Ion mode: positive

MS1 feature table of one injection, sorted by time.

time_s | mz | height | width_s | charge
153 | 103.060 | 4.0e1 | 4 | -
154 | 452.184 | 2.2e1 | 8 | -
154 | 188.044 | 2.7e1 | 4 | -
154 | 272.162 | 1.0e1 | 3 | -
155 | 379.167 | 2.8e1 | 3 | -
156 | 434.169 | 5.4e1 | 4 | -
156 | 158.967 | 4.6e1 | 4 | -
156 | 338.111 | 2.5e1 | 5 | -
156 | 102.093 | 1.5e1 | 2 | -
156 | 373.187 | 8.1e0 | 3 | -
158 | 215.145 | 1.8e1 | 4 | -
158 | 155.039 | 4.3e1 | 4 | -
158 | 317.194 | 3.4e1 | 4 | -
158 | 169.054 | 3.2e1 | 4 | -
158 | 128.957 | 2.9e1 | 15 | -
159 | 137.030 | 2.1e1 | 3 | -
159 | 132.104 | 1.2e1 | 4 | -
160 | 195.125 | 3.3e1 | 4 | -
160 | 165.061 | 2.1e1 | 3 | -
160 | 217.112 | 2.1e1 | 3 | -
160 | 111.027 | 1.9e1 | 5 | -
161 | 130.974 | 2.5e1 | 3 | -
162 | 155.010 | 2.6e1 | 6 | -
162 | 202.115 | 5.4e1 | 3 | -
163 | 242.109 | 2.7e1 | 3 | -
163 | 304.195 | 2.2e1 | 5 | -
163 | 111.023 | 1.7e1 | 3 | -
163 | 183.000 | 8.4e0 | 3 | -
164 | 331.204 | 2.3e1 | 4 | -
164 | 112.079 | 8.1e0 | 3 | -
165 | 177.062 | 2.3e1 | 3 | -
165 | 158.089 | 1.9e1 | 8 | -
165 | 286.182 | 9.4e0 | 5 | -
166 | 246.153 | 4.3e1 | 3 | -
166 | 159.034 | 3.5e1 | 3 | -
167 | 143.121 | 1.5e1 | 3 | -
167 | 259.055 | 2.4e1 | 3 | -
168 | 158.965 | 4.5e1 | 7 | -
168 | 130.970 | 2.5e1 | 6 | -
169 | 155.008 | 2.5e1 | 4 | -
169 | 128.952 | 2.3e1 | 6 | -
169 | 449.233 | 1.2e1 | 4 | -
170 | 346.205 | 2.8e1 | 4 | -
170 | 159.032 | 2.4e1 | 4 | -
171 | 231.971 | 1.2e1 | 8 | -
172 | 132.105 | 2.6e1 | 4 | -
172 | 158.970 | 4.2e1 | 12 | -
172 | 186.964 | 1.5e1 | 8 | -
172 | 114.976 | 1.2e1 | 5 | -
173 | 189.128 | 4.2e1 | 4 | -
174 | 179.135 | 2.3e1 | 3 | -
175 | 231.179 | 5.4e1 | 3 | -
175 | 128.957 | 2.6e1 | 6 | -
176 | 229.159 | 3.5e1 | 4 | -
176 | 342.222 | 5.2e1 | 4 | -
176 | 168.069 | 2.8e1 | 4 | -
176 | 524.204 | 1.2e1 | 5 | -
178 | 115.968 | 9.1e0 | 7 | -
178 | 300.187 | 8.1e0 | 4 | -
178 | 155.008 | 3.0e1 | 7 | -
178 | 332.220 | 2.7e1 | 4 | -
178 | 111.989 | 8.2e0 | 8 | -
179 | 113.969 | 5.2e1 | 57 | -
179 | 100.513 | 1.1e1 | 5 | -
179 | 235.065 | 4.1e1 | 4 | -
179 | 130.972 | 2.3e1 | 5 | -
179 | 142.968 | 1.0e1 | 6 | -
179 | 114.976 | 9.8e0 | 6 | -
180 | 128.957 | 3.1e1 | 2 | -
180 | 111.023 | 1.7e1 | 4 | -
181 | 158.968 | 5.0e1 | 12 | -
181 | 787.186 | 2.1e1 | 3 | -
181 | 239.151 | 1.6e1 | 2 | -
182 | 102.096 | 2.4e1 | 27 | -
182 | 375.212 | 1.0e1 | 3 | -
183 | 302.218 | 3.3e1 | 4 | -
183 | 326.210 | 8.5e0 | 4 | -
186 | 115.968 | 9.1e0 | 6 | -
187 | 758.196 | 5.7e1 | 3 | -
187 | 128.956 | 2.4e1 | 9 | -
187 | 116.077 | 2.2e1 | 5 | -
187 | 115.971 | 1.0e1 | 6 | -
188 | 186.963 | 1.8e1 | 9 | -
188 | 201.019 | 1.0e1 | 5 | -
188 | 130.972 | 2.9e1 | 10 | -
189 | 320.192 | 1.0e1 | 5 | -
189 | 102.092 | 1.5e1 | 6 | -
191 | 158.966 | 4.5e1 | 9 | -
191 | 182.984 | 1.1e1 | 3 | -
191 | 263.149 | 2.5e1 | 3 | -
191 | 190.091 | 2.4e1 | 4 | -
192 | 162.064 | 9.1e0 | 3 | -
193 | 443.035 | 3.8e1 | 3 | -
194 | 787.198 | 3.8e1 | 3 | -
194 | 597.155 | 9.1e0 | 3 | -
194 | 295.175 | 5.4e1 | 4 | -
195 | 743.217 | 2.2e1 | 6 | -
195 | 302.128 | 1.2e1 | 3 | -
195 | 166.097 | 1.9e1 | 4 | -
196 | 596.132 | 1.1e1 | 4 | -
196 | 727.217 | 5.0e1 | 3 | -
196 | 623.136 | 1.3e1 | 3 | -
196 | 167.079 | 1.2e1 | 4 | -
196 | 116.080 | 8.2e0 | 2 | -
196 | 112.022 | 8.1e0 | 6 | -
197 | 130.970 | 2.6e1 | 9 | -
199 | 128.958 | 2.8e1 | 8 | -
199 | 201.011 | 1.7e1 | 5 | -
199 | 185.994 | 1.3e1 | 4 | -
199 | 171.070 | 5.1e1 | 3 | -
199 | 170.065 | 2.5e1 | 4 | -
199 | 102.095 | 2.1e1 | 5 | -
200 | 158.970 | 4.8e1 | 3 | -
200 | 757.231 | 4.6e1 | 2 | -
200 | 115.968 | 8.1e0 | 5 | -
201 | 222.121 | 3.6e1 | 5 | -
201 | 111.023 | 2.4e1 | 19 | -
201 | 111.985 | 1.0e1 | 6 | -
201 | 730.169 | 3.2e1 | 4 | -
201 | 115.976 | 1.0e1 | 7 | -
201 | 100.510 | 8.1e0 | 4 | -
202 | 263.151 | 3.8e1 | 2 | -
202 | 185.986 | 1.6e1 | 6 | -
202 | 581.160 | 4.8e1 | 4 | -
202 | 128.960 | 2.3e1 | 4 | -
202 | 145.091 | 1.1e1 | 3 | -
203 | 143.962 | 1.1e1 | 2 | -
204 | 743.212 | 3.0e1 | 4 | -
204 | 551.925 | 5.0e1 | 4 | -
204 | 130.974 | 2.6e1 | 13 | -
204 | 295.172 | 2.4e1 | 3 | -
205 | 116.073 | 9.1e0 | 4 | -
205 | 147.047 | 4.6e1 | 5 | -
206 | 158.968 | 4.9e1 | 6 | -
207 | 147.051 | 5.3e1 | 5 | -
208 | 447.252 | 9.4e0 | 4 | -
208 | 155.008 | 2.1e1 | 7 | -
208 | 265.156 | 1.8e1 | 3 | -
209 | 316.229 | 3.1e1 | 3 | -
209 | 179.070 | 1.0e1 | 3 | -
210 | 565.195 | 9.6e0 | 5 | -
211 | 201.018 | 1.6e1 | 4 | -
212 | 113.971 | 4.2e1 | 6 | -
212 | 376.168 | 1.2e1 | 4 | -
212 | 300.203 | 1.2e1 | 3 | -
212 | 177.062 | 8.4e0 | 4 | -
213 | 457.124 | 4.6e1 | 5 | 1
213 | 370.210 | 2.0e1 | 3 | -
213 | 117.094 | 5.4e1 | 2 | -
213 | 702.214 | 4.3e1 | 2 | -
213 | 163.100 | 3.8e1 | 2 | -
214 | 743.213 | 5.4e1 | 3 | -
214 | 439.213 | 3.3e1 | 2 | -
215 | 279.148 | 2.0e1 | 4 | -
215 | 378.202 | 9.1e0 | 3 | -
216 | 597.154 | 3.4e1 | 5 | -
216 | 437.187 | 1.9e1 | 6 | -
216 | 1214.222 | 5.6e1 | 4 | -
216 | 603.139 | 4.1e1 | 3 | -
216 | 635.082 | 4.1e1 | 4 | -
216 | 338.553 | 1.7e1 | 4 | -
216 | 691.078 | 1.5e1 | 4 | -
216 | 612.131 | 1.4e1 | 3 | -
217 | 681.091 | 2.3e1 | 3 | -
218 | 155.008 | 2.1e1 | 4 | -
218 | 436.185 | 5.5e1 | 10 | -
219 | 185.993 | 1.4e1 | 4 | -
219 | 239.145 | 1.4e1 | 3 | -
220 | 449.119 | 5.6e1 | 4 | -
220 | 130.974 | 2.5e1 | 15 | -
220 | 565.163 | 2.5e1 | 5 | -
220 | 369.128 | 1.8e1 | 4 | -
220 | 479.093 | 1.8e1 | 4 | -
221 | 201.011 | 1.3e1 | 6 | -
222 | 359.239 | 1.8e1 | 4 | 1
222 | 110.023 | 1.0e1 | 5 | -
222 | 616.269 | 3.9e1 | 4 | -
223 | 383.191 | 1.6e1 | 4 | -
223 | 158.968 | 4.9e1 | 15 | -
223 | 437.212 | 4.8e1 | 3 | -
224 | 128.959 | 4.1e1 | 5 | -
224 | 155.007 | 2.8e1 | 6 | -
225 | 158.966 | 4.5e1 | 4 | -
225 | 667.850 | 4.2e1 | 3 | -
225 | 195.070 | 8.1e0 | 5 | -
226 | 596.172 | 5.2e1 | 4 | -
227 | 603.141 | 5.4e1 | 6 | -
227 | 636.083 | 2.2e1 | 3 | -
227 | 680.085 | 5.3e1 | 6 | -
227 | 582.389 | 4.9e1 | 4 | -
227 | 681.084 | 4.9e1 | 3 | 1
227 | 338.555 | 2.3e1 | 7 | -
227 | 609.615 | 1.6e1 | 3 | -
227 | 341.145 | 1.3e1 | 3 | -
228 | 1216.247 | 5.3e1 | 6 | -
228 | 608.621 | 4.5e1 | 6 | 2
228 | 1193.297 | 3.2e1 | 4 | -
228 | 1796.365 | 3.0e1 | 4 | -
228 | 1797.399 | 2.6e1 | 2 | -
228 | 924.666 | 1.6e1 | 4 | 2
228 | 1212.218 | 1.4e1 | 6 | -
229 | 177.061 | 2.2e1 | 5 | -
230 | 318.042 | 1.6e1 | 7 | -
230 | 729.225 | 1.3e1 | 3 | -
230 | 473.257 | 2.8e1 | 3 | -
231 | 634.075 | 5.5e1 | 4 | -
231 | 408.192 | 5.0e1 | 3 | -
231 | 1743.428 | 3.6e1 | 3 | -
231 | 102.098 | 2.9e1 | 3 | -
232 | 1199.250 | 4.6e1 | 2 | -
232 | 422.164 | 4.2e1 | 4 | -
232 | 143.121 | 9.1e0 | 3 | -
232 | 1183.260 | 3.4e1 | 3 | -
232 | 302.221 | 2.8e1 | 4 | -
232 | 436.185 | 9.1e0 | 3 | -
234 | 723.110 | 4.6e1 | 3 | -
234 | 169.057 | 2.9e1 | 2 | -
234 | 708.075 | 1.3e1 | 3 | -
234 | 346.199 | 1.3e1 | 4 | -
234 | 177.063 | 1.7e1 | 4 | -
234 | 773.238 | 8.1e0 | 5 | -
235 | 158.007 | 1.0e1 | 6 | -
235 | 1275.248 | 4.2e1 | 2 | -
235 | 667.096 | 3.2e1 | 4 | 1
235 | 155.010 | 1.7e1 | 4 | -
236 | 545.054 | 1.7e1 | 4 | -
236 | 450.227 | 1.4e1 | 3 | -
236 | 111.022 | 2.4e1 | 12 | -
236 | 625.170 | 1.1e1 | 6 | -
237 | 158.968 | 4.3e1 | 7 | -
237 | 179.075 | 1.8e1 | 3 | -
238 | 640.284 | 4.7e1 | 4 | -
238 | 593.175 | 1.2e1 | 4 | -
238 | 648.284 | 1.4e1 | 3 | -
239 | 113.969 | 5.3e1 | 9 | -
240 | 582.159 | 5.8e1 | 4 | -
240 | 100.512 | 8.1e0 | 3 | -
241 | 102.097 | 2.0e1 | 6 | -
242 | 130.971 | 2.3e1 | 12 | -
242 | 109.067 | 1.0e1 | 2 | -
242 | 660.813 | 3.1e1 | 3 | 2
242 | 416.244 | 2.8e1 | 3 | -
242 | 403.269 | 2.6e1 | 3 | -
243 | 618.072 | 5.5e1 | 4 | -
243 | 272.126 | 5.4e1 | 3 | -
243 | 664.089 | 5.0e1 | 3 | -
243 | 1151.309 | 3.9e1 | 2 | -
244 | 433.135 | 9.8e0 | 5 | -
244 | 1520.295 | 4.2e1 | 2 | -
244 | 503.201 | 1.8e1 | 3 | -
245 | 925.189 | 2.6e1 | 3 | -
245 | 478.581 | 2.7e1 | 3 | -
245 | 1632.308 | 2.0e1 | 4 | -
247 | 155.006 | 2.1e1 | 10 | -
247 | 596.166 | 8.3e0 | 4 | -
247 | 447.099 | 2.1e1 | 3 | -
247 | 181.049 | 8.1e0 | 3 | -
248 | 102.093 | 2.1e1 | 5 | -
248 | 415.120 | 1.1e1 | 3 | -
248 | 603.119 | 2.9e1 | 9 | -
248 | 335.143 | 1.4e1 | 6 | -
248 | 186.960 | 1.3e1 | 4 | -
249 | 773.206 | 5.7e1 | 3 | -
249 | 956.163 | 3.6e1 | 4 | -
249 | 1152.287 | 2.8e1 | 4 | -
249 | 1167.260 | 1.4e1 | 3 | -
249 | 664.081 | 5.2e1 | 3 | -
249 | 619.086 | 4.7e1 | 3 | -
249 | 565.733 | 4.3e1 | 2 | -
249 | 1151.298 | 3.9e1 | 3 | -
250 | 587.145 | 5.3e1 | 6 | -
250 | 1185.233 | 3.1e1 | 4 | -
250 | 659.103 | 1.7e1 | 3 | -
250 | 667.074 | 1.6e1 | 4 | -
250 | 604.136 | 1.2e1 | 7 | -
250 | 566.879 | 3.3e1 | 6 | -
250 | 591.621 | 3.1e1 | 2 | -
251 | 551.148 | 3.4e1 | 4 | -
251 | 130.968 | 1.8e1 | 4 | -
251 | 311.046 | 9.5e0 | 3 | -
252 | 665.261 | 3.4e1 | 3 | -
252 | 409.214 | 2.1e1 | 4 | -
252 | 389.183 | 1.8e1 | 4 | -
252 | 186.967 | 1.2e1 | 4 | -
252 | 594.148 | 3.6e1 | 3 | -
253 | 141.963 | 5.4e1 | 6 | -
253 | 634.236 | 5.1e1 | 3 | -
253 | 158.968 | 5.1e1 | 17 | -
253 | 598.180 | 3.6e1 | 5 | -
253 | 757.222 | 3.4e1 | 5 | -
254 | 130.973 | 2.3e1 | 5 | -
254 | 369.133 | 1.7e1 | 3 | -
254 | 111.983 | 9.9e0 | 4 | -
257 | 617.163 | 5.7e1 | 3 | -
257 | 449.116 | 3.1e1 | 4 | -
257 | 596.557 | 1.6e1 | 6 | -
257 | 633.130 | 2.6e1 | 6 | -
257 | 151.048 | 1.0e1 | 4 | -
257 | 528.049 | 8.6e0 | 4 | -
258 | 552.318 | 4.7e1 | 3 | -
258 | 346.248 | 2.2e1 | 2 | -
258 | 112.018 | 9.1e0 | 7 | -
259 | 593.164 | 3.8e1 | 8 | -
260 | 130.970 | 3.1e1 | 7 | -
260 | 102.096 | 1.9e1 | 16 | -
260 | 158.970 | 5.0e1 | 9 | -
260 | 817.235 | 2.2e1 | 4 | -
260 | 155.010 | 2.0e1 | 8 | -
261 | 579.179 | 4.7e1 | 3 | 1
261 | 815.229 | 2.8e1 | 4 | -
261 | 111.023 | 2.4e1 | 19 | -
261 | 126.098 | 1.8e1 | 3 | -
261 | 679.366 | 1.7e1 | 5 | -
261 | 608.956 | 1.4e1 | 4 | -
261 | 110.024 | 8.6e0 | 11 | -
262 | 115.970 | 1.5e1 | 9 | -
263 | 779.179 | 4.6e1 | 3 | -
263 | 355.109 | 2.4e1 | 2 | -
263 | 609.311 | 2.1e1 | 4 | -
263 | 407.067 | 1.6e1 | 2 | -
263 | 795.184 | 1.6e1 | 3 | -
263 | 1513.408 | 4.8e1 | 2 | -
263 | 542.219 | 3.5e1 | 3 | -
263 | 598.195 | 1.9e1 | 5 | -
263 | 186.966 | 1.5e1 | 4 | -
264 | 143.114 | 2.2e1 | 3 | -
264 | 1381.374 | 2.1e1 | 2 | -
264 | 772.225 | 2.1e1 | 4 | -
264 | 1545.448 | 1.6e1 | 2 | -
265 | 1573.449 | 4.3e1 | 3 | 1
265 | 623.138 | 4.1e1 | 2 | -
265 | 1412.402 | 4.1e1 | 3 | -
265 | 786.206 | 3.7e1 | 5 | -
265 | 841.135 | 5.3e1 | 3 | 1
265 | 840.125 | 3.7e1 | 4 | -
266 | 464.139 | 3.0e1 | 3 | -
266 | 422.075 | 1.1e1 | 4 | -
267 | 155.032 | 2.1e1 | 5 | -
267 | 158.013 | 1.1e1 | 7 | -
267 | 111.988 | 9.1e0 | 3 | -
268 | 209.091 | 2.1e1 | 5 | -
268 | 130.972 | 2.9e1 | 17 | -
268 | 339.086 | 2.6e1 | 6 | -
268 | 578.181 | 1.7e1 | 4 | -
268 | 112.021 | 1.4e1 | 5 | -
268 | 600.264 | 1.0e1 | 5 | -
269 | 771.228 | 5.2e1 | 3 | -
269 | 758.203 | 2.6e1 | 4 | -
269 | 475.241 | 1.3e1 | 3 | -
269 | 100.511 | 8.1e0 | 7 | -
270 | 186.964 | 1.9e1 | 10 | -
270 | 110.020 | 1.4e1 | 4 | -
270 | 112.017 | 2.0e1 | 6 | -
271 | 515.251 | 3.7e1 | 2 | -
271 | 515.576 | 2.0e1 | 4 | -
271 | 115.966 | 1.3e1 | 5 | -
271 | 566.161 | 2.7e1 | 4 | -
272 | 593.173 | 5.6e1 | 3 | -
272 | 716.152 | 3.1e1 | 4 | -
272 | 102.095 | 2.7e1 | 7 | -
272 | 201.131 | 1.5e1 | 3 | -
273 | 280.184 | 2.3e1 | 3 | -
274 | 158.006 | 1.2e1 | 5 | -
274 | 115.969 | 1.1e1 | 5 | -
274 | 423.139 | 2.6e1 | 4 | -
275 | 609.195 | 4.1e1 | 4 | -
275 | 155.003 | 2.9e1 | 5 | -
275 | 143.121 | 1.7e1 | 4 | -
275 | 112.021 | 1.5e1 | 7 | -
275 | 100.511 | 1.0e1 | 4 | -
276 | 110.023 | 1.3e1 | 5 | -
277 | 581.171 | 4.4e1 | 6 | -
277 | 363.151 | 4.6e1 | 3 | -
277 | 581.163 | 3.7e1 | 5 | -
277 | 102.094 | 2.2e1 | 4 | -
278 | 163.139 | 4.8e1 | 4 | -
278 | 369.133 | 3.0e1 | 4 | -
278 | 158.011 | 1.2e1 | 4 | -
279 | 625.185 | 3.4e1 | 4 | -
279 | 468.252 | 3.1e1 | 4 | -
279 | 217.096 | 1.3e1 | 4 | -
280 | 559.166 | 3.4e1 | 3 | -
280 | 836.943 | 9.1e0 | 4 | 2
281 | 561.178 | 2.2e1 | 4 | 1
281 | 857.206 | 2.7e1 | 2 | -
281 | 561.155 | 1.2e1 | 5 | -
282 | 579.197 | 2.1e1 | 4 | -
282 | 547.136 | 1.2e1 | 3 | -
283 | 316.053 | 3.2e1 | 4 | -
283 | 112.023 | 1.1e1 | 5 | -
283 | 149.033 | 9.6e0 | 4 | -
283 | 235.187 | 9.1e0 | 4 | -
284 | 831.238 | 4.7e1 | 3 | -
284 | 201.012 | 1.4e1 | 5 | -
285 | 128.955 | 3.3e1 | 7 | -
286 | 186.967 | 2.1e1 | 5 | -
286 | 699.062 | 1.3e1 | 4 | -
286 | 344.262 | 5.3e1 | 3 | -
286 | 801.246 | 5.2e1 | 4 | -
286 | 155.006 | 2.4e1 | 5 | -
